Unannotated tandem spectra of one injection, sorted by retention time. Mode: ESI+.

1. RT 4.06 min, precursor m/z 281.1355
strong (>30%): 281.1366
medium (5-30%): 79.0534 81.0687 89.0575 141.0503 147.0821 177.0066 188.1046 190.0550 191.1083 209.1044 221.1144 222.1188
weak (<5%): 99.0453

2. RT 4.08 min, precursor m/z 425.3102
strong (>30%): 117.0917 175.1311
medium (5-30%): 128.0586 167.0217 223.0584 233.1748 251.1857 252.1873 305.1372 355.2660 365.1601 367.2687 377.0197 423.1919

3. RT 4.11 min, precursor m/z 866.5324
strong (>30%): 215.1289 259.1534 866.5264
medium (5-30%): 87.0446 89.0612 125.0970 133.0842 241.1410 303.1840 347.2051 391.2388 463.2538 678.3907 834.3825

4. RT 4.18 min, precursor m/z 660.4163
strong (>30%): 229.1434 660.4217
medium (5-30%): 89.0586 133.0879 155.0987 177.1108 209.1213 230.1454 255.1601 273.1691 361.2221 625.3786 643.3876 644.3915

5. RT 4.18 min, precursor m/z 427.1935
strong (>30%): 427.1955
medium (5-30%): 105.0746 134.0914 147.1136 165.1259 168.1035 225.1501 287.9918 355.2774 367.1709 369.1862 373.2749 425.1768 425.2466

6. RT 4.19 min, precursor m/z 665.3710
strong (>30%): 665.3775
medium (5-30%): 80.0573 87.0437 89.0593 166.0881 177.1136 199.1304 254.1448 426.1375 463.2438 595.3555 657.3526 661.8654 662.4285

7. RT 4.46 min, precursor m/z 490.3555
strong (>30%): 430.3319 490.3511
medium (5-30%): 121.0658 145.0985 147.1163 161.1348 178.1246 255.2138 273.2216 383.2950 412.3241 413.3261 431.3395 472.3453

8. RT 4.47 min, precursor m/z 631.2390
strong (>30%): 345.1438
medium (5-30%): 133.0876 143.1079 180.1015 213.1049 221.1398 311.1060 331.2078 346.1523 629.2915 631.2353
weak (<5%): 163.0759 255.1912 446.1449

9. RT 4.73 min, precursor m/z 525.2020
strong (>30%): 121.1008 133.0844 135.1221 145.1038 177.1123 195.1351 241.1768 287.1633 347.1897 405.1888 407.2136 465.2137 467.2264 486.3266

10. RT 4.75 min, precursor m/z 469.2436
strong (>30%): 469.2390
medium (5-30%): 147.0644 223.1458 255.1552 273.1615 350.1671 350.1901 409.2110 411.2028 413.3024 466.2087 466.2867 467.2362 467.2944

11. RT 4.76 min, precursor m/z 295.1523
strong (>30%): 295.1500
medium (5-30%): 95.0840 101.0021 125.0990 135.1231 235.1316 268.1660
weak (<5%): 116.0699 126.0889 131.0872 149.0912 153.1289 155.9699 277.1672

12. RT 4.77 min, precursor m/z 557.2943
strong (>30%): 557.2932
medium (5-30%): 89.0595 117.0913 133.0936 199.1171 232.1275 321.1600 352.2088 415.2611 541.4085 554.3404 555.2489 555.3145
weak (<5%): 208.1477

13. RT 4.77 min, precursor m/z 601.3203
strong (>30%): 601.3234
medium (5-30%): 170.1071 181.1118 229.1556 245.1510 253.1308 254.1469 303.1652 479.2279 599.2679
weak (<5%): 91.0538 133.0847 280.1607 347.1255

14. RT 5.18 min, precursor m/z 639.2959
strong (>30%): 325.2518 637.2826 639.3000
medium (5-30%): 119.0847 171.1143 189.1264 197.1235 343.1340 379.2539 499.2761 517.2406 577.2607 579.2843 581.2864

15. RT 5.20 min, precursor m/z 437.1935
strong (>30%): 437.1889
medium (5-30%): 81.0715 87.0418 93.0687 173.1129 189.0501 243.7942 303.1152 353.4373 387.1522 390.2040 391.1702 407.1479 428.1805

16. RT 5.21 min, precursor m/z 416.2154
strong (>30%): 119.0859
medium (5-30%): 120.0891 135.0800 416.2103
weak (<5%): 91.0556 95.0863 107.0886 129.0542 281.1387

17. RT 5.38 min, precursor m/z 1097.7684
strong (>30%): 357.2794
medium (5-30%): 339.2695 358.2820 375.2896 785.5928 786.5961
weak (<5%): 215.1803 359.2859 787.6023

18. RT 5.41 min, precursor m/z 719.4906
strong (>30%): 357.2787
medium (5-30%): 339.2680 355.2625 356.2648 358.2832 373.2743 375.2891
weak (<5%): 135.1164 175.1492 215.1821 221.1533 243.2106 247.1706 337.2551

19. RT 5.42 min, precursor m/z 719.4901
strong (>30%): 355.2632 357.2788 373.2756
medium (5-30%): 175.1487 221.1543 337.2511 339.2679 356.2662 358.2825 374.2755
weak (<5%): 133.1017 247.1698 261.1826 375.2914

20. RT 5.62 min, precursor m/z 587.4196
strong (>30%): 199.1696
medium (5-30%): 200.1731 569.3899 570.3904 587.4196
weak (<5%): 89.0600 133.0859 177.1124

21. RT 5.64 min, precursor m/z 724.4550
strong (>30%): 724.4535
weak (<5%): 199.1679 200.1721 551.3056

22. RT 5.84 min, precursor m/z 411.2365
strong (>30%): 411.2344
medium (5-30%): 81.0734 133.0845 135.1120 153.1259 233.1820 281.1993 291.1962 409.2150
weak (<5%): 177.0905 231.0271 294.2069 351.1900 409.2793

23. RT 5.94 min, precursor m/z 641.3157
strong (>30%): 133.0877 213.1876 297.2415 423.1968 639.3338 641.3210
medium (5-30%): 89.0588 177.1155 225.1849 243.1521 525.2299 561.4031 581.2999 639.3818

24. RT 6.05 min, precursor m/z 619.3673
strong (>30%): 245.9373 393.9729 413.9774 475.9950 477.9894 540.0068 619.3693
medium (5-30%): 243.9400 247.9307 289.9442 329.9577 331.9524 351.9600 558.0177

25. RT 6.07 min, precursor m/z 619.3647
strong (>30%): 245.9368 393.9710 413.9743 540.0043 619.3656
medium (5-30%): 212.9168 269.9385 289.9437 331.9555 351.9616 455.9856 475.9926 477.9885 558.0173

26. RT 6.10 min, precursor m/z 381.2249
strong (>30%): 381.2246
medium (5-30%): 319.2276 321.2064 341.2161 379.2448
weak (<5%): 109.0974 167.0827 171.1454 181.1039 203.1511 359.2161 359.2482 360.2436 363.3144

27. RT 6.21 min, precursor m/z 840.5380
strong (>30%): 840.5378
medium (5-30%): 837.5046
weak (<5%): 89.0604 133.0864 177.1131 227.2009 228.2044 639.3542 836.5913 838.0051 838.5049

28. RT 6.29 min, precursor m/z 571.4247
strong (>30%): 227.2010
medium (5-30%): 133.0860 228.2043 553.3947 571.4250
weak (<5%): 89.0600 554.3971

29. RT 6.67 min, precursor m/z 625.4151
strong (>30%): 227.2008 622.0295
medium (5-30%): 393.9715 540.0054 623.0330
weak (<5%): 89.0605 228.2036 245.9378 247.9329 325.2754 331.9546 351.9597 475.9932 558.0167

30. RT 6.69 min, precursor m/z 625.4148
strong (>30%): 227.2016 622.0298
medium (5-30%): 228.2035 477.9886 540.0056 623.0333
weak (<5%): 89.0595 245.9362 331.9555 351.9594 393.9677 455.9870 475.9897 558.0189

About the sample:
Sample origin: Homo sapiens
Acquired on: maXis impact HD
Sample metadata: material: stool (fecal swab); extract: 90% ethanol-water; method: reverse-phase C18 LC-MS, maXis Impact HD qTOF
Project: American Gut Phase 1 - Metabolomics
MassIVE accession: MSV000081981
